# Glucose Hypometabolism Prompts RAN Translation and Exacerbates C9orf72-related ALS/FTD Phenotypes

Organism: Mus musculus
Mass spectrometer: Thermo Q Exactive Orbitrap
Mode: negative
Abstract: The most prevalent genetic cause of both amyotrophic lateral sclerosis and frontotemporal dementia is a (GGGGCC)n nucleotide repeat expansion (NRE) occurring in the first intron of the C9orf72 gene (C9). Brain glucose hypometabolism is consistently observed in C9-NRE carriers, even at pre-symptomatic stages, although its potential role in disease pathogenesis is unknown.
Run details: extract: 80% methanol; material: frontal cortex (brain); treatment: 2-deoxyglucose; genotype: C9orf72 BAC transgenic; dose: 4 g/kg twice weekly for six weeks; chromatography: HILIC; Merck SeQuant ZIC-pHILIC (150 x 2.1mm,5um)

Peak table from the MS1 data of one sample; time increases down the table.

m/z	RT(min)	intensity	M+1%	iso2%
265.019	11.90	7.5e4	-	-
390.981	11.90	5.9e4	-	-
533.032	11.90	5.4e4	-	-
149.024	11.90	5.3e4	-	-
558.132	11.90	5.2e4	-	-
119.039	11.90	3.5e4	-	-
169.062	11.90	3.3e4	-	-
138.031	11.90	3.1e4	-	-
256.236	11.90	3.0e4	-	-
209.009	11.90	3.0e4	-	-
219.992	11.90	2.9e4	-	-
139.999	11.90	2.8e4	-	-
175.061	11.90	2.8e4	-	-
126.905	11.90	2.7e4	-	-
306.989	11.92	2.3e5	-	-
405.044	11.92	1.5e5	-	-
123.009	11.92	1.2e5	-	-
362.049	11.92	1.1e5	-	-
384.966	11.92	9.8e4	-	-
401.057	11.92	9.3e4	-	-
270.968	11.92	7.4e4	-	-
183.008	11.92	6.4e4	-	-
419.023	11.92	6.2e4	-	-
347.038	11.92	6.1e4	-	-
333.059	11.92	6.0e4	-	-
313.004	11.92	5.5e4	-	-
341.005	11.92	5.3e4	-	-
248.984	11.92	4.9e4	-	-
360.070	11.92	4.7e4	-	-
332.986	11.92	4.3e4	-	-
342.996	11.92	3.2e4	-	-
281.045	11.94	3.9e5	-	-
200.056	11.94	3.7e5	-	-
421.039	11.94	2.2e5	-	-
536.096	11.94	1.3e5	-	-
363.033	11.94	1.3e5	-	-
311.015	11.94	1.3e5	-	-
392.013	11.94	1.0e5	-	-
439.049	11.94	8.2e4	-	-
87.020	11.94	5.7e4	-	-
312.026	11.94	5.5e4	-	-
109.029	11.94	4.5e4	-	-
530.068	11.94	4.2e4	-	-
503.057	11.94	4.1e4	-	-
99.020	11.94	4.1e4	-	-
155.035	11.94	3.9e4	-	-
429.025	11.94	3.6e4	-	-
211.001	11.96	3.6e5	-	-
99.006	11.96	2.3e5	-	-
401.025	11.96	1.7e5	-	-
350.056	11.96	7.9e4	-	-
232.979	11.96	5.5e4	-	-
131.091	11.96	5.4e4	-	-
481.013	11.96	4.4e4	-	-
138.056	11.96	3.6e4	-	-
326.989	11.96	3.6e4	-	-
135.051	11.96	3.3e4	-	-
665.214	11.96	3.2e4	-	-
113.061	11.96	3.2e4	-	-
185.118	11.96	3.0e4	-	-
350.073	11.98	2.7e5	-	-
174.992	11.98	1.1e5	-	-
384.047	11.98	1.0e5	-	-
179.014	11.98	9.5e4	-	-
125.900	11.98	8.2e4	-	-
364.052	11.98	5.5e4	-	-
415.041	11.98	4.6e4	-	-
132.982	11.98	4.3e4	-	-
227.202	11.98	3.6e4	-	-
346.054	12.00	4.2e5	-	-
473.046	12.00	2.5e5	-	-
122.025	12.00	2.4e5	-	-
487.062	12.00	5.6e4	-	-
221.060	12.02	3.5e5	-	-
120.038	12.02	2.9e5	-	-
337.042	12.02	8.1e4	-	-
315.060	12.02	6.6e4	-	-
174.024	12.04	3.2e5	-	-
426.042	12.04	1.5e5	-	-
166.054	12.04	6.6e4	-	-
253.050	12.06	1.4e5	-	-
228.028	12.06	1.3e5	-	-
173.791	12.06	1.3e5	-	-
70.030	12.08	1.1e5	-	-
157.014	12.08	9.9e4	-	-
167.035	12.08	5.6e4	-	-
157.123	12.10	3.6e5	-	-
122.025	12.10	3.4e5	-	-
71.014	12.10	3.2e5	-	-
273.966	12.10	1.6e5	-	-
173.739	12.10	1.1e5	-	-
112.999	12.12	3.4e5	-	-
272.009	12.12	1.7e5	-	-
131.047	12.12	3.8e4	-	-
72.009	12.12	3.0e4	-	-
498.077	12.14	4.1e5	13	-
196.023	12.14	2.2e5	-	-
125.035	12.14	1.3e5	-	-
387.044	12.14	1.2e5	-	-
89.023	12.14	9.5e4	-	-
385.128	12.14	3.6e4	-	-
174.014	12.16	3.6e5	-	-
178.044	12.16	2.1e5	-	-
568.100	12.16	1.0e5	-	-
562.084	12.16	8.4e4	-	-
131.035	12.18	3.8e5	-	-
137.036	12.18	1.3e5	-	-
119.025	12.18	5.2e4	-	-
83.025	12.18	4.2e4	-	-
154.015	12.20	2.4e5	-	-
102.056	12.22	3.0e5	-	-
357.081	12.22	2.4e5	-	-
122.025	12.22	2.3e5	-	-
125.900	12.22	1.0e5	-	-
221.025	12.22	8.9e4	-	-
156.998	12.22	7.5e4	-	-
189.003	12.22	7.1e4	-	-
173.974	12.24	7.5e4	-	-
96.993	12.24	7.3e4	-	-
623.052	12.24	6.6e4	-	-
613.140	12.26	1.4e5	21	-
71.014	12.26	1.2e5	-	-
493.026	12.26	7.6e4	-	-
147.049	12.26	4.4e4	-	-
261.038	12.26	4.1e4	-	-
228.957	12.28	7.2e4	-	-
258.038	12.28	6.6e4	-	-
201.026	12.28	5.8e4	-	-
253.086	12.28	5.6e4	-	-
165.067	12.28	5.6e4	-	-
165.019	12.28	5.4e4	-	-
366.020	12.28	5.2e4	-	-
642.083	12.28	4.1e4	-	-
160.061	12.28	3.6e4	-	-
476.075	12.28	3.6e4	-	-
239.034	12.30	1.9e5	-	-
362.050	12.30	6.9e4	-	-
503.057	12.30	4.8e4	-	-
467.035	12.30	4.6e4	-	-
83.014	12.30	4.0e4	-	-
112.023	12.30	3.5e4	-	-
180.059	12.30	3.4e4	-	-
165.030	12.30	3.3e4	-	-
379.028	12.32	2.9e5	5	-
384.078	12.32	2.2e5	-	-
192.023	12.32	1.9e5	-	-
324.945	12.32	9.7e4	-	-
398.955	12.32	8.5e4	-	-
404.005	12.32	5.1e4	-	-
242.079	12.32	5.1e4	-	-
158.046	12.32	4.3e4	-	-
132.982	12.32	4.2e4	-	-
163.040	12.32	4.2e4	-	-
372.970	12.32	4.1e4	-	-
336.062	12.32	4.0e4	-	-
261.073	12.32	4.0e4	-	-
199.170	12.32	3.9e4	-	-
112.015	12.32	3.5e4	-	-
609.082	12.32	3.5e4	-	-
127.999	12.32	3.4e4	-	-
118.041	12.32	3.0e4	-	-
366.068	12.34	3.9e5	14	-
361.018	12.34	3.9e5	15	-
302.533	12.34	3.6e5	21	-
246.968	12.34	2.3e5	-	-
522.087	12.34	1.4e5	-	-
200.056	12.34	9.7e4	-	-
191.056	12.34	8.0e4	-	-
377.012	12.34	6.7e4	-	-
139.015	12.34	6.2e4	-	-
628.055	12.34	5.9e4	-	-
100.040	12.34	4.9e4	-	-
193.024	12.34	4.9e4	-	-
158.127	12.34	3.8e4	-	-
169.062	12.34	3.1e4	-	-
89.002	12.34	3.0e4	-	-
145.087	12.34	2.7e4	-	-
122.025	12.37	2.5e5	-	-
618.085	12.37	1.1e5	27	-
125.900	12.37	9.7e4	-	-
369.021	12.37	5.8e4	-	-
232.979	12.37	5.6e4	-	-
725.235	12.37	4.3e4	-	-
517.037	12.37	4.3e4	-	-
419.068	12.37	4.0e4	-	-
233.078	12.37	3.8e4	-	-
218.030	12.37	3.5e4	-	-
774.068	12.37	3.4e4	-	-
89.047	12.37	3.3e4	-	-
204.051	12.37	3.3e4	-	-
157.014	12.37	3.1e4	-	-
168.067	12.37	2.7e4	-	-
399.010	12.39	3.3e5	-	-
421.039	12.39	1.1e5	-	-
231.027	12.39	7.8e4	-	-
439.049	12.39	7.4e4	-	-
159.030	12.39	6.7e4	-	-
383.047	12.39	6.0e4	-	-
600.086	12.39	5.8e4	-	-
401.057	12.39	5.7e4	-	-
186.041	12.39	4.4e4	-	-
247.039	12.39	4.4e4	-	-
203.067	12.39	3.9e4	-	-
126.056	12.39	3.2e4	-	-
158.910	12.39	2.9e4	-	-
96.987	12.39	2.8e4	-	-
202.036	12.41	1.2e5	-	-
459.031	12.41	9.5e4	-	-
665.214	12.41	9.0e4	-	-
119.038	12.41	5.1e4	-	-
164.035	12.41	5.0e4	-	-
409.043	12.41	4.1e4	-	-
134.025	12.41	3.0e4	-	-
402.995	12.43	3.4e5	-	-
111.020	12.43	3.3e5	-	-
364.944	12.43	2.2e5	-	-
523.999	12.43	1.0e5	-	-
254.959	12.43	1.0e5	-	-
253.050	12.43	8.7e4	-	-
127.004	12.43	8.2e4	-	-
341.004	12.43	5.5e4	-	-
763.191	12.43	5.0e4	-	-
704.052	12.43	5.0e4	-	-
421.006	12.43	3.8e4	-	-
251.023	12.43	3.7e4	-	-
621.976	12.43	3.6e4	-	-
117.075	12.43	3.2e4	-	-
167.046	12.43	3.0e4	-	-
219.175	12.43	2.9e4	-	-
284.267	12.43	2.8e4	-	-
96.994	12.45	3.1e5	-	-
237.989	12.45	2.3e5	-	-
369.994	12.45	1.8e5	-	-
542.994	12.45	1.4e5	-	-
163.025	12.45	9.9e4	-	-
608.836	12.45	8.0e4	-	-
116.934	12.45	6.5e4	-	-
640.970	12.45	5.9e4	-	-
184.001	12.45	4.7e4	-	-
281.978	12.45	4.3e4	-	-
187.001	12.47	8.1e4	-	-
292.937	12.47	7.2e4	-	-
102.028	12.47	5.3e4	-	-
202.072	12.47	4.8e4	-	-
254.034	12.47	4.2e4	-	-
330.879	12.47	3.8e4	-	-
291.012	12.47	3.7e4	-	-
406.034	12.47	2.8e4	-	-
610.799	12.49	3.7e5	-	-
485.102	12.49	3.3e5	15	-
158.925	12.49	2.3e5	-	-
684.831	12.49	1.1e5	-	-
496.863	12.49	9.5e4	-	-
156.066	12.49	8.8e4	-	-
392.905	12.49	8.8e4	-	-
522.942	12.49	8.4e4	-	-
322.000	12.49	8.1e4	-	-
138.980	12.49	7.5e4	-	-
308.057	12.49	7.4e4	-	-
386.973	12.49	7.2e4	-	-
232.902	12.49	5.3e4	-	-
73.233	12.49	4.7e4	-	-
171.078	12.49	3.9e4	-	-
224.023	12.51	4.1e5	-	-
586.854	12.51	2.4e5	-	-
134.943	12.51	1.9e5	-	-
398.886	12.51	1.5e5	-	-
140.977	12.51	1.2e5	-	-
404.053	12.51	1.1e5	-	-
448.911	12.51	9.0e4	-	-
146.025	12.51	8.8e4	-	-
316.869	12.51	7.0e4	-	-
214.996	12.51	6.3e4	-	-
270.986	12.51	5.8e4	-	-
194.574	12.51	5.8e4	-	-
397.890	12.51	5.7e4	-	-
219.062	12.51	5.6e4	-	-
334.975	12.51	4.8e4	-	-
782.808	12.51	4.6e4	-	-
195.322	12.51	3.5e4	-	-
420.021	12.53	2.6e5	6	-
173.009	12.53	2.1e5	-	-
242.047	12.53	2.0e5	-	-
198.918	12.53	1.6e5	-	-
193.035	12.53	1.3e5	-	-
510.859	12.53	1.2e5	-	-
175.946	12.53	7.2e4	-	-
652.756	12.53	5.5e4	-	-
117.022	12.53	4.7e4	-	-
732.722	12.53	4.0e4	-	-
99.020	12.53	3.8e4	-	-
246.073	12.53	3.5e4	-	-
96.945	12.55	3.2e5	-	-
96.995	12.55	2.8e5	-	-
194.877	12.55	1.5e5	-	-
147.023	12.55	9.8e4	-	-
96.963	12.55	6.9e4	-	-
176.999	12.55	6.0e4	-	-
194.929	12.55	5.5e4	-	-
546.888	12.55	5.0e4	-	-
292.794	12.55	5.0e4	-	-
184.061	12.55	4.4e4	-	-
80.963	12.55	4.1e4	-	-
138.031	12.55	3.0e4	-	-
487.097	12.55	2.8e4	-	-
330.870	12.55	2.8e4	-	-
252.018	12.57	2.8e5	-	-
73.029	12.57	1.8e5	-	-
285.049	12.57	1.3e5	-	-
125.900	12.57	7.6e4	-	-
96.960	12.57	6.8e4	-	-
146.983	12.57	5.9e4	-	-
204.999	12.57	4.6e4	-	-
147.078	12.57	4.5e4	-	-
174.103	12.57	3.9e4	-	-
262.093	12.57	3.7e4	-	-
227.202	12.57	3.4e4	-	-
303.053	12.59	2.1e5	-	-
103.040	12.59	1.7e5	-	-
127.003	12.59	7.0e4	-	-
176.035	12.59	4.2e4	-	-
212.075	12.59	3.3e4	-	-
234.008	12.59	3.2e4	-	-
428.856	12.59	3.0e4	-	-
261.028	12.61	1.8e5	-	-
96.974	12.61	1.2e5	-	-
383.026	12.61	7.0e4	-	-
363.038	12.61	6.4e4	-	-
286.981	12.61	6.0e4	-	-
96.977	12.61	5.0e4	-	-
134.025	12.61	4.4e4	-	-
115.015	12.61	4.0e4	-	-
261.038	12.61	3.9e4	-	-
139.051	12.61	3.6e4	-	-
342.984	12.61	3.4e4	-	-
226.012	12.61	3.3e4	-	-
172.062	12.61	3.3e4	-	-
96.973	12.63	2.6e5	-	-
304.991	12.63	1.0e5	-	-
144.030	12.63	7.8e4	-	-
302.056	12.63	6.7e4	-	-
141.019	12.63	5.7e4	-	-
387.092	12.63	5.6e4	-	-
706.812	12.63	3.5e4	-	-
103.004	12.66	2.1e5	-	-
289.115	12.66	1.5e5	-	-
252.993	12.66	9.9e4	-	-
314.993	12.66	4.3e4	-	-
113.061	12.66	3.9e4	-	-
478.922	12.66	3.0e4	-	-
273.001	12.66	2.9e4	-	-
454.976	12.68	1.4e5	-	-
135.945	12.68	1.4e5	-	-
189.052	12.68	9.4e4	-	-
137.940	12.68	4.3e4	-	-
158.910	12.68	3.7e4	-	-
122.025	12.70	2.4e5	9	-
190.018	12.70	1.2e5	-	-
343.066	12.70	1.2e5	-	-
279.566	12.70	1.1e5	32	-
127.004	12.70	8.2e4	-	-
181.014	12.70	7.9e4	-	-
287.995	12.70	6.6e4	-	-
147.946	12.70	5.2e4	-	-
95.025	12.70	5.0e4	-	-
96.961	12.70	4.1e4	-	-
110.036	12.70	4.0e4	-	-
99.045	12.70	3.4e4	-	-
194.900	12.70	3.4e4	-	-
89.002	12.70	3.1e4	-	-
284.268	12.70	2.8e4	-	-
125.900	12.72	7.1e4	-	-
197.895	12.72	6.8e4	-	-
259.013	12.72	5.9e4	-	-
139.007	12.72	5.1e4	-	-
128.038	12.72	4.0e4	-	-
167.046	12.72	3.7e4	-	-
364.985	12.72	3.3e4	-	-
137.987	12.72	3.2e4	-	-
444.091	12.72	2.8e4	-	-
178.884	12.72	2.7e4	-	-
432.856	12.74	7.2e4	-	-
312.977	12.74	4.6e4	-	-
208.018	12.76	8.1e4	-	-
152.996	12.76	4.5e4	-	-
534.804	12.76	4.1e4	-	-
429.020	12.76	3.9e4	-	-
198.959	12.76	3.5e4	-	-
172.025	12.78	5.2e4	-	-
344.039	12.78	4.5e4	-	-
238.892	12.78	3.7e4	-	-
632.782	12.78	3.4e4	-	-
199.001	12.81	5.3e4	-	-
458.853	12.81	3.9e4	-	-
343.077	12.83	4.7e4	-	-
377.013	12.83	4.1e4	-	-
296.978	12.83	3.3e4	-	-
301.055	12.85	7.6e4	-	-
241.060	12.87	8.4e4	-	-
402.995	12.87	7.9e4	-	-
